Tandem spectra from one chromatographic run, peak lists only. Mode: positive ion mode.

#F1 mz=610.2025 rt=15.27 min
101.0737 = 10; 167.0473 = 16; 167.0555 = 26; 239.0986 = 53; 240.0949 = 11; 241.0893 = 11; 283.0366 = 9; 285.0107 = 45; 299.0590 = 51; 303.0311 = 22; 344.9737 = 11; 355.0705 = 100; 355.0993 = 12; 356.0723 = 42; 357.0614 = 14; 371.0992 = 11; 373.0803 = 16; 418.9803 = 12

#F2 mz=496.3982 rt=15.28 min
101.0698 = 26; 133.0853 = 31; 135.0769 = 30; 169.1980 = 24; 199.1291 = 41; 205.1070 = 42; 267.0110 = 18; 271.3116 = 28; 283.1756 = 79; 301.2779 = 29; 321.8180 = 20; 322.8328 = 22; 399.7870 = 29; 401.2303 = 19; 451.3651 = 85; 452.3643 = 58; 494.5529 = 68; 494.5692 = 100

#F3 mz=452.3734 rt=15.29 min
113.1289 = 9; 133.0843 = 27; 155.0671 = 13; 169.1930 = 12; 195.1355 = 8; 238.0383 = 9; 239.1516 = 64; 240.1449 = 13; 246.1818 = 8; 254.8507 = 8; 257.2512 = 23; 301.2710 = 11; 305.1648 = 11; 407.3417 = 100; 408.3394 = 37; 409.3353 = 8; 409.3548 = 13; 435.3286 = 11

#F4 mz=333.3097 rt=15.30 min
91.0595 = 43; 95.0856 = 100; 117.0969 = 43; 120.0841 = 39; 147.1150 = 53; 151.1105 = 40; 183.2074 = 44; 187.1130 = 43; 187.1465 = 41; 203.1212 = 40; 204.1720 = 47; 218.0718 = 36; 247.0400 = 41; 256.0789 = 43; 259.1970 = 68; 279.2397 = 39; 331.2271 = 37; 333.3143 = 35

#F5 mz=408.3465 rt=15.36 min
89.0634 = 16; 102.0741 = 15; 121.0271 = 16; 149.0159 = 30; 155.1014 = 21; 159.1173 = 20; 177.1101 = 24; 195.0457 = 16; 195.1239 = 100; 212.0711 = 16; 230.1757 = 16; 251.0477 = 17; 275.2583 = 16; 343.1367 = 17; 361.1671 = 20; 375.2931 = 20; 384.1015 = 16; 386.0842 = 16

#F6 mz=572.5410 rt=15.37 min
133.0886 = 17; 177.1082 = 16; 177.1169 = 23; 221.1395 = 31; 264.2682 = 56; 282.1301 = 17; 282.2778 = 22; 282.2880 = 18; 371.2201 = 43; 371.2363 = 19; 536.4998 = 19; 536.5055 = 24; 554.4426 = 16; 554.5154 = 100; 554.5588 = 22; 555.5030 = 16; 555.5267 = 30; 570.4357 = 23

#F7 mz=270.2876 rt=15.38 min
88.0493 = 6; 100.0780 = 7; 109.1014 = 5; 117.0670 = 5; 135.0063 = 6; 136.0560 = 7; 151.0861 = 6; 157.0521 = 8; 158.1549 = 100; 159.1297 = 10; 159.1566 = 11; 166.1211 = 5; 173.0844 = 7; 176.1612 = 5; 182.0654 = 6; 194.1595 = 7; 233.1136 = 6; 241.9875 = 10

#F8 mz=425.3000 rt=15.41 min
84.9091 = 38; 131.0707 = 38; 149.0215 = 96; 167.0366 = 70; 223.1535 = 36; 236.9154 = 36; 239.1485 = 100; 256.1696 = 36; 322.8090 = 36; 327.2855 = 40; 367.3568 = 56; 371.3032 = 39; 389.1644 = 43; 404.0994 = 37; 407.3364 = 60; 408.2627 = 42; 423.1377 = 56; 423.3124 = 38

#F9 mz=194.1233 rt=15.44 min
78.0472 = 6; 79.0499 = 6; 89.0360 = 7; 90.0456 = 7; 102.0587 = 8; 105.0370 = 7; 105.0700 = 64; 107.0501 = 35; 107.0627 = 6; 121.0759 = 6; 133.0641 = 63; 135.0448 = 100; 136.0481 = 12; 149.0682 = 9; 153.0682 = 7; 160.0707 = 6; 192.1343 = 13; 192.1829 = 8

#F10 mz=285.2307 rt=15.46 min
85.0403 = 70; 86.1066 = 56; 89.0577 = 62; 91.0536 = 58; 107.0849 = 56; 137.1348 = 58; 172.1673 = 70; 173.0441 = 90; 180.0612 = 66; 185.0874 = 62; 217.1775 = 66; 221.9454 = 62; 224.8788 = 58; 241.1542 = 56; 248.9130 = 72; 253.9424 = 62; 283.2588 = 100; 285.2344 = 70

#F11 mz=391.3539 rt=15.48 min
87.0439 = 5; 105.0715 = 5; 107.0706 = 4; 120.9883 = 4; 133.0859 = 8; 149.0241 = 100; 150.0285 = 6; 156.1422 = 5; 159.1328 = 4; 167.0359 = 10; 178.1396 = 5; 183.2115 = 4; 195.1190 = 22; 195.1440 = 4; 209.0795 = 10; 215.1317 = 5; 335.3184 = 4; 383.7176 = 4

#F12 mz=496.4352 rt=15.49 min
89.0599 = 4; 98.9876 = 3; 133.0863 = 6; 182.9775 = 3; 199.1326 = 5; 200.1736 = 3; 283.1736 = 100; 283.2255 = 3; 283.3291 = 3; 284.1866 = 9; 297.0875 = 3; 378.8155 = 3; 400.7996 = 4; 448.1611 = 3; 481.3793 = 6; 481.8471 = 3; 494.5659 = 13; 494.8394 = 4
